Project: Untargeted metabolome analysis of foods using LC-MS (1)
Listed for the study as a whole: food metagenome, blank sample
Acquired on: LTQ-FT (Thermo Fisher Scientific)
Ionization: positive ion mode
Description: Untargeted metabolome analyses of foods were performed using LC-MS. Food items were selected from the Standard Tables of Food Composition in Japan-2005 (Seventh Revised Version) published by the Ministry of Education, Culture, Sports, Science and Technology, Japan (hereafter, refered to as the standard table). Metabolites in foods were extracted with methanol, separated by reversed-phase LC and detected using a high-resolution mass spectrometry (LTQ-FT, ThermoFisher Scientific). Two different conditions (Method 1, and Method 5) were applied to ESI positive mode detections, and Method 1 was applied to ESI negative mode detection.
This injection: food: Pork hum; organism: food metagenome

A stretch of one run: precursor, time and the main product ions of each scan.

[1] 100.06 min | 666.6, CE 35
648.6 (100), 496.9 (34), 666.7 (30), 449.3 (29), 262.2 (26), 553.3 (22), 586.3 (15), 483.4 (13), 535.2 (11), 462.6 (11), 610.6 (11), 650.1 (10), 605.8 (10), 630.6 (10), 642.6 (10), 336.2 (9), 506.2 (8), 628.6 (7)

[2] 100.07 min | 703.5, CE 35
686.3 (100), 563.4 (75), 603.6 (71), 685.6 (67), 335.4 (59), 351.2 (59), 577.5 (56), 684.6 (52), 611.8 (40), 649.7 (40), 391.0 (34), 481.9 (30), 575.6 (28), 391.7 (27), 504.7 (27), 589.7 (26), 321.5 (25), 271.8 (23)

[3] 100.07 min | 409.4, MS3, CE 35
353.4 (100), 354.2 (2)

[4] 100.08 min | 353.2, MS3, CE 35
195.1 (100)

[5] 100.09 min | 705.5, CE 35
409.3 (100), 353.2 (59), 547.6 (32), 605.5 (31), 606.4 (17), 410.3 (16), 354.4 (12), 687.5 (11), 393.4 (8), 319.3 (7), 548.5 (6), 283.3 (4), 621.6 (4), 375.4 (3), 439.7 (3), 318.2 (3), 587.6 (3), 376.4 (3)

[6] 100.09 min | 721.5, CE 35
614.8 (100), 640.8 (52), 423.4 (48), 611.9 (46), 703.6 (38), 665.4 (35), 587.7 (34), 255.6 (34), 672.4 (34), 591.6 (29), 670.5 (29), 352.5 (28), 331.8 (25), 702.4 (25), 501.7 (22), 685.3 (19), 283.5 (17), 461.2 (15)

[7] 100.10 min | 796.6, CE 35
752.5 (100), 638.5 (67), 778.7 (66), 777.6 (60), 682.8 (58), 493.4 (43), 393.3 (43), 635.1 (39), 394.2 (35), 438.6 (35), 565.4 (32), 445.0 (29), 529.5 (27), 568.7 (27), 726.0 (24), 760.6 (21), 629.6 (21), 637.7 (19)

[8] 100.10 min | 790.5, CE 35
772.5 (100), 754.3 (83), 632.2 (56), 672.3 (36), 654.6 (33), 614.5 (29), 613.5 (22), 736.4 (14), 575.0 (5), 773.6 (5), 759.2 (4), 531.3 (4), 309.3 (4), 727.9 (4), 491.4 (4), 314.5 (3), 631.1 (3), 625.8 (3)

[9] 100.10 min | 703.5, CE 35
603.4 (100), 391.3 (78), 589.5 (67), 685.4 (60), 686.4 (60), 563.7 (60), 351.5 (59), 577.4 (47), 353.4 (34), 335.2 (33), 617.3 (26), 503.3 (23), 407.3 (23), 283.2 (18), 389.4 (18), 578.6 (13), 659.5 (12), 602.1 (12)

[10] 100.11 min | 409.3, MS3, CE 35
353.3 (100), 354.5 (14), 391.3 (4)

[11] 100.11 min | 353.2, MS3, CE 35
335.5 (100), 135.3 (65), 235.1 (28), 195.0 (9)

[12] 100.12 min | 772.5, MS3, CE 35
631.6 (100), 754.3 (61), 613.3 (26), 351.3 (12), 364.2 (10), 378.3 (8), 289.0 (4), 737.0 (4), 695.5 (3)

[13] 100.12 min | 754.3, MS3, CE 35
613.5 (100), 736.3 (14), 492.3 (9), 354.8 (9), 459.7 (5)

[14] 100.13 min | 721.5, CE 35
703.4 (100), 704.1 (98), 423.2 (78), 313.5 (57), 689.3 (56), 635.6 (53), 401.5 (48), 451.7 (46), 621.6 (42), 353.0 (37), 661.5 (36), 409.4 (35), 354.5 (33), 685.5 (30), 425.3 (22), 664.4 (21), 678.7 (21), 443.6 (21)

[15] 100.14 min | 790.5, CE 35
772.4 (100), 754.4 (81), 654.5 (54), 632.2 (47), 672.3 (21), 736.6 (20), 614.5 (20), 613.7 (14), 631.3 (13), 771.7 (7), 491.4 (6), 753.3 (4), 531.4 (3), 773.2 (3), 747.0 (3), 337.3 (3), 598.1 (2), 283.6 (2)

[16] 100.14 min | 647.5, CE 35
629.6 (100), 531.6 (25), 611.6 (17), 351.3 (14), 601.8 (7), 604.1 (6), 401.6 (5), 547.6 (5), 439.5 (4), 249.3 (4), 458.9 (4), 475.4 (4), 280.9 (4), 583.7 (4), 261.2 (3), 317.4 (3), 367.7 (3), 277.3 (3)

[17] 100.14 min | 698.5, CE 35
679.7 (100), 645.4 (71), 680.6 (66), 649.4 (42), 463.6 (36), 667.5 (36), 631.2 (31), 663.3 (26), 545.4 (25), 355.4 (24), 551.5 (23), 666.6 (22), 515.8 (20), 552.6 (20), 665.0 (18), 403.2 (18), 549.6 (15), 681.4 (14)

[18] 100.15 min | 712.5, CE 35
545.6 (100), 645.6 (45), 527.4 (33), 627.5 (33), 505.4 (25), 663.4 (21), 463.3 (19), 351.3 (15), 694.6 (15), 563.4 (14), 423.2 (13), 445.4 (10), 431.3 (10), 693.5 (8), 277.2 (8), 453.4 (8), 681.5 (6), 437.4 (6)

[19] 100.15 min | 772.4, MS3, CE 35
754.6 (100), 631.6 (100), 351.2 (27), 497.4 (15), 613.7 (14), 698.4 (11), 492.2 (8), 491.2 (7), 614.5 (4), 337.5 (4)

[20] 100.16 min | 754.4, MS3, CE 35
613.5 (100), 736.5 (12), 595.5 (9), 491.5 (8), 481.2 (7), 611.3 (7), 492.5 (2)

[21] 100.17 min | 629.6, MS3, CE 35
611.6 (100), 497.8 (66), 537.6 (43), 571.2 (39), 531.8 (37), 445.5 (34), 223.4 (32), 593.8 (29), 573.2 (26), 211.5 (26), 281.2 (25), 399.3 (24), 415.3 (23), 387.6 (23), 236.7 (22), 475.4 (21), 495.9 (21), 277.4 (21)

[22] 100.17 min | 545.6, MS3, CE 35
527.6 (100), 489.7 (68), 277.4 (61), 347.2 (60), 453.5 (58), 431.3 (53), 227.3 (45), 481.4 (44), 259.4 (30), 249.2 (29), 305.2 (20), 471.5 (19), 158.9 (18), 435.7 (17), 241.2 (16), 463.8 (14), 179.1 (14), 469.4 (13)

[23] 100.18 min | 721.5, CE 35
685.6 (100), 609.6 (75), 703.5 (71), 385.2 (66), 409.5 (59), 608.9 (53), 620.4 (51), 275.7 (50), 533.1 (49), 592.7 (48), 671.0 (46), 639.5 (44), 575.3 (43), 319.3 (43), 593.6 (42), 518.5 (40), 521.7 (40), 367.2 (36)

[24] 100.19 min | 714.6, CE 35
547.4 (100), 548.5 (80), 630.5 (65), 507.5 (62), 647.5 (51), 648.6 (49), 508.4 (45), 629.5 (42), 530.5 (35), 529.4 (28), 611.5 (27), 354.3 (25), 489.4 (19), 665.5 (16), 565.3 (16), 353.3 (16), 601.5 (11), 351.3 (11)

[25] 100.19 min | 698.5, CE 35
680.6 (100), 679.4 (89), 645.4 (59), 423.5 (45), 545.5 (34), 441.3 (29), 666.6 (27), 663.4 (26), 681.5 (26), 649.7 (21), 445.4 (19), 597.1 (16), 549.5 (15), 405.3 (14), 367.4 (13), 551.7 (12), 599.3 (12), 627.5 (12)

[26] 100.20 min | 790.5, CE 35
772.4 (100), 754.4 (91), 654.5 (53), 632.4 (41), 672.5 (26), 614.5 (23), 613.5 (16), 736.5 (13), 631.7 (9), 595.5 (7), 491.4 (6), 773.5 (5), 557.0 (4), 531.4 (3), 699.7 (3), 351.3 (3), 591.2 (3), 641.6 (2)

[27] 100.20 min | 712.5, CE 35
545.5 (100), 527.4 (27), 627.5 (19), 423.2 (15), 505.0 (14), 645.4 (14), 463.3 (13), 694.5 (13), 563.6 (10), 505.7 (8), 517.5 (8), 431.3 (8), 663.6 (7), 435.5 (7), 503.4 (7), 523.3 (6), 351.3 (6), 471.5 (5)

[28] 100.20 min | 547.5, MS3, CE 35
529.5 (100), 279.2 (33), 511.5 (31), 473.7 (27), 243.1 (12), 437.5 (11), 173.1 (8), 433.5 (7), 184.5 (7), 375.9 (6), 181.4 (6), 427.4 (6), 455.5 (6), 335.2 (5), 331.3 (5), 417.5 (4)

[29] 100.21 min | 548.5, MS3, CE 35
530.4 (100), 279.3 (24), 233.0 (13), 243.3 (13), 280.4 (11), 278.1 (10), 226.2 (8), 438.1 (7), 474.6 (6), 352.2 (6)

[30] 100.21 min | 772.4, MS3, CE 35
754.5 (100), 631.5 (56), 613.8 (13), 614.7 (10), 490.9 (9), 337.4 (6), 252.7 (2)

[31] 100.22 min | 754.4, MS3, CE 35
613.5 (100), 614.1 (76), 736.8 (17), 640.7 (15), 668.5 (9), 277.5 (4)

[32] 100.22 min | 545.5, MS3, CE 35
277.4 (100), 453.5 (90), 431.3 (72), 527.5 (67), 429.4 (62), 175.4 (47), 295.4 (43), 341.4 (39), 321.3 (36), 333.5 (36), 433.5 (31), 501.5 (25), 461.6 (24), 207.0 (23), 259.4 (22), 167.2 (18), 263.3 (13), 161.3 (11)

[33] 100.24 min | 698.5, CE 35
680.6 (100), 679.6 (98), 645.4 (87), 441.4 (64), 423.3 (55), 610.6 (51), 681.5 (45), 571.8 (37), 551.6 (35), 671.9 (32), 455.4 (30), 513.3 (26), 406.4 (25), 301.0 (25), 661.7 (24), 386.3 (22), 648.9 (21), 295.2 (20)

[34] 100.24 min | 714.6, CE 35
507.4 (100), 547.4 (97), 629.5 (71), 647.4 (65), 548.5 (54), 529.5 (34), 630.5 (30), 648.5 (30), 508.5 (26), 353.2 (26), 530.5 (19), 525.4 (19), 489.5 (17), 611.5 (16), 665.5 (11), 546.6 (8), 269.3 (8), 351.3 (7)

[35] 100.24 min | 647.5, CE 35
629.6 (100), 611.5 (27), 531.5 (20), 555.8 (16), 513.5 (12), 459.4 (9), 351.4 (7), 601.5 (7), 547.6 (7), 489.3 (6), 295.3 (5), 573.3 (5), 437.7 (5), 359.7 (5), 517.3 (4), 596.9 (4), 499.3 (4), 339.0 (4)

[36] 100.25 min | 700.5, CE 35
603.4 (100), 589.5 (81), 563.6 (51), 685.4 (46), 335.3 (43), 391.4 (36), 407.4 (22), 503.5 (22), 615.8 (16), 351.2 (16), 405.5 (14), 573.4 (13), 317.3 (13), 684.1 (12), 375.5 (12), 684.7 (11), 545.4 (9), 629.7 (9)

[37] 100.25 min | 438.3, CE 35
420.4 (100), 421.3 (29), 284.4 (27), 285.4 (8), 266.3 (3), 407.3 (3)

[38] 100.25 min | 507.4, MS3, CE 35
261.3 (100), 401.2 (84), 495.7 (46), 279.2 (31), 243.3 (28), 489.7 (24), 230.2 (24), 291.4 (23), 391.7 (10)

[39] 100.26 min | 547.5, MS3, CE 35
529.6 (100), 261.4 (31), 437.2 (30), 417.5 (27), 211.1 (26), 473.4 (26), 327.6 (23), 279.3 (20), 243.4 (19), 491.6 (16), 181.1 (15), 325.6 (14), 405.5 (14), 311.5 (13), 283.2 (10), 419.5 (9), 333.7 (8), 173.3 (8)

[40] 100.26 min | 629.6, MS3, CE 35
611.5 (100), 555.5 (40), 277.1 (34), 537.6 (32), 403.6 (21), 400.3 (15), 279.0 (13), 457.6 (13), 513.7 (12), 293.0 (11), 303.4 (10), 246.9 (10), 413.3 (10), 429.6 (10), 449.5 (9), 481.7 (9), 255.4 (8), 236.2 (7)

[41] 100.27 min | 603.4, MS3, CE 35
463.3 (100), 489.4 (76), 592.9 (67), 561.9 (60), 503.4 (49), 391.4 (45), 374.3 (43), 335.2 (28), 488.8 (18), 585.7 (14), 317.3 (12), 578.7 (11), 557.5 (11)

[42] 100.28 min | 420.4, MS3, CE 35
266.3 (100)

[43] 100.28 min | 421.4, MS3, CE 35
267.3 (100), 266.5 (23)

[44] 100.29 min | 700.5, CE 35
681.6 (100), 507.5 (87), 647.4 (82), 546.6 (78), 665.3 (64), 629.6 (61), 611.5 (51), 447.1 (50), 632.4 (46), 646.5 (45), 682.4 (44), 601.6 (43), 418.7 (37), 655.3 (36), 335.5 (35), 564.0 (29), 631.4 (27), 407.2 (27)

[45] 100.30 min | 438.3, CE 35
420.3 (100), 284.3 (29), 266.4 (4), 395.1 (3)

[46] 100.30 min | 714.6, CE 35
547.4 (100), 548.5 (79), 647.5 (78), 508.5 (74), 529.6 (69), 507.4 (62), 629.6 (54), 630.6 (46), 648.5 (32), 697.6 (30), 530.5 (23), 611.7 (23), 665.5 (23), 353.3 (16), 354.4 (12), 574.4 (12), 666.7 (12), 419.0 (11)

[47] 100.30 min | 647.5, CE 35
629.6 (100), 611.8 (23), 531.6 (22), 628.8 (17), 519.4 (9), 351.2 (9), 295.2 (8), 601.6 (8), 513.5 (8), 547.5 (7), 593.6 (6), 475.3 (5), 353.3 (5), 507.3 (5), 515.5 (5), 277.4 (4), 545.5 (4), 331.4 (4)

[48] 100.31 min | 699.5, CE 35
680.6 (100), 681.6 (90), 270.8 (51), 570.2 (38), 646.5 (37), 546.6 (35), 349.3 (33), 629.0 (32), 585.6 (27), 683.0 (25), 295.1 (24), 389.4 (23), 664.8 (23), 399.0 (20), 637.5 (20), 518.4 (19), 277.2 (17), 424.7 (17)

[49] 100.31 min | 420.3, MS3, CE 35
266.3 (100)

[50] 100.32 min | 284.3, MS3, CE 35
266.4 (100), 240.4 (14), 263.4 (7), 83.1 (3), 109.1 (3)

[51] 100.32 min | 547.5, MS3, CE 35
529.4 (100), 279.7 (40), 261.3 (27), 473.6 (19), 173.2 (15), 343.5 (15), 307.2 (12), 407.5 (10), 421.1 (9), 233.6 (9), 511.5 (7), 447.7 (5), 353.2 (5), 267.2 (5), 455.5 (4), 251.2 (4), 381.0 (4), 485.7 (3)

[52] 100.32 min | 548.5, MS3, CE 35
530.4 (100), 279.4 (37), 529.6 (30), 212.9 (21), 328.3 (20), 492.6 (13), 189.1 (13), 340.4 (11), 329.6 (10), 335.2 (7), 176.9 (7), 438.5 (7), 178.9 (6), 455.4 (6), 267.1 (6), 456.3 (5), 382.5 (5), 473.8 (5)

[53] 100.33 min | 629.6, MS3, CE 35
513.8 (100), 385.6 (94), 343.5 (89), 491.4 (50), 515.5 (47), 573.3 (47), 359.5 (37), 471.5 (37), 379.5 (36), 351.3 (34), 259.1 (25), 277.3 (25), 215.2 (22), 611.3 (16), 519.5 (15), 555.7 (14), 461.5 (11), 475.2 (10)

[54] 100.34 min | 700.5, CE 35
681.6 (100), 647.5 (100), 683.6 (80), 664.5 (75), 507.1 (67), 646.6 (54), 547.7 (47), 682.5 (44), 353.4 (40), 547.1 (35), 405.3 (35), 629.7 (32), 645.7 (29), 650.5 (25), 611.7 (25), 347.3 (25), 615.5 (25), 663.6 (24)

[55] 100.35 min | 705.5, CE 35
409.3 (100), 353.3 (92), 605.5 (34), 604.7 (15), 319.4 (14), 547.5 (12), 687.6 (11), 375.4 (10), 393.5 (7), 391.4 (7), 354.4 (7), 565.7 (6), 593.5 (6), 594.7 (5), 447.6 (5), 564.9 (5), 392.4 (5), 621.0 (4)

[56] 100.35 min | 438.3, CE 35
420.3 (100), 284.4 (27), 266.4 (4), 395.2 (3)

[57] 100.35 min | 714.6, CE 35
547.4 (100), 507.4 (83), 629.5 (82), 647.4 (48), 529.5 (18), 353.3 (18), 546.4 (13), 489.4 (12), 665.1 (11), 369.2 (10), 565.4 (8), 696.6 (7), 511.4 (6), 611.7 (6), 528.5 (6), 525.5 (6), 383.1 (6), 452.7 (5)

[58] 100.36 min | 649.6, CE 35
575.5 (100), 631.8 (38), 369.2 (26), 351.5 (21), 311.3 (21), 631.0 (17), 367.4 (17), 323.5 (13), 593.4 (11), 245.4 (11), 366.7 (11), 337.6 (8), 399.6 (7), 425.4 (7), 533.3 (6), 542.1 (6), 263.1 (6), 573.9 (6)

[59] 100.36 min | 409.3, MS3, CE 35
353.3 (100), 265.2 (5), 309.4 (3), 269.0 (2)

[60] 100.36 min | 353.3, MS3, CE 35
335.6 (100), 195.0 (23), 122.9 (22), 235.0 (17), 168.6 (12)

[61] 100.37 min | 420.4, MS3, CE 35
266.3 (100)

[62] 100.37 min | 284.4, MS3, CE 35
266.4 (100), 240.5 (19), 284.3 (7), 98.2 (4), 224.2 (4), 87.8 (4), 97.1 (4)

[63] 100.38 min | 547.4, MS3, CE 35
529.5 (100), 455.5 (50), 279.2 (42), 473.4 (41), 251.3 (15), 267.3 (14), 261.2 (14), 528.5 (14), 297.5 (13), 427.9 (13), 433.5 (10), 274.9 (9), 422.2 (9), 511.3 (8), 289.4 (8), 215.1 (8), 389.4 (7), 243.2 (7)

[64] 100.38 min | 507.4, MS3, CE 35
279.3 (100), 433.5 (43), 489.9 (28), 269.2 (26), 415.2 (26), 163.2 (26), 243.1 (23), 381.4 (20), 233.0 (19), 297.3 (16), 453.5 (16), 187.3 (16), 261.3 (12), 293.4 (12), 193.7 (10), 251.3 (6), 397.6 (6), 155.0 (6)

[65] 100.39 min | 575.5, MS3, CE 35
323.3 (100), 537.2 (78), 539.6 (54), 267.2 (47), 271.2 (35), 175.3 (29), 533.7 (28), 243.4 (23), 283.4 (21), 557.4 (18), 507.5 (18), 449.5 (18), 240.0 (16), 367.9 (16), 538.2 (16), 305.4 (15), 505.3 (13), 495.3 (10)

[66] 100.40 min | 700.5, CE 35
647.5 (100), 629.6 (87), 681.7 (84), 547.6 (76), 507.5 (66), 682.5 (63), 665.4 (57), 547.0 (38), 349.3 (33), 646.7 (33), 571.4 (32), 664.2 (25), 683.6 (25), 575.7 (23), 269.1 (22), 601.8 (20), 629.0 (18), 613.4 (18)

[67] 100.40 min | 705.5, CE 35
409.4 (100), 605.5 (55), 353.3 (38), 319.3 (21), 687.7 (18), 410.4 (18), 335.4 (17), 547.4 (16), 565.2 (14), 581.6 (11), 366.9 (11), 688.6 (10), 393.3 (10), 337.4 (9), 604.5 (9), 375.3 (8), 593.6 (8), 577.7 (8)

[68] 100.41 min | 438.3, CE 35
420.3 (100), 284.3 (29), 266.4 (3), 395.2 (3)

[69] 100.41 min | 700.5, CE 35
648.4 (100), 684.5 (96), 683.4 (91), 349.2 (66), 351.4 (64), 682.6 (54), 391.3 (54), 666.5 (52), 574.5 (47), 601.5 (46), 645.8 (45), 628.7 (42), 335.1 (40), 583.6 (40), 373.5 (40), 397.7 (38), 573.3 (34), 665.5 (27)

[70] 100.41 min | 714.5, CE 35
547.5 (100), 647.5 (73), 507.3 (73), 629.6 (65), 529.5 (32), 546.5 (16), 489.5 (15), 611.4 (15), 523.3 (13), 665.6 (9), 565.5 (9), 353.2 (9), 695.4 (8), 697.8 (8), 369.1 (8), 525.4 (7), 646.5 (6), 464.3 (6)

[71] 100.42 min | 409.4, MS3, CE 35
353.4 (100), 354.4 (4), 335.2 (4)

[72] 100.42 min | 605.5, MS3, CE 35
309.3 (100), 491.3 (80), 377.4 (74), 335.2 (54), 563.2 (46), 376.6 (25), 319.1 (23)

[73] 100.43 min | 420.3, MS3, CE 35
266.3 (100)

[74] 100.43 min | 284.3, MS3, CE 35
266.4 (100), 98.0 (10), 111.0 (8), 240.4 (8), 125.9 (5), 80.7 (3), 96.8 (2)
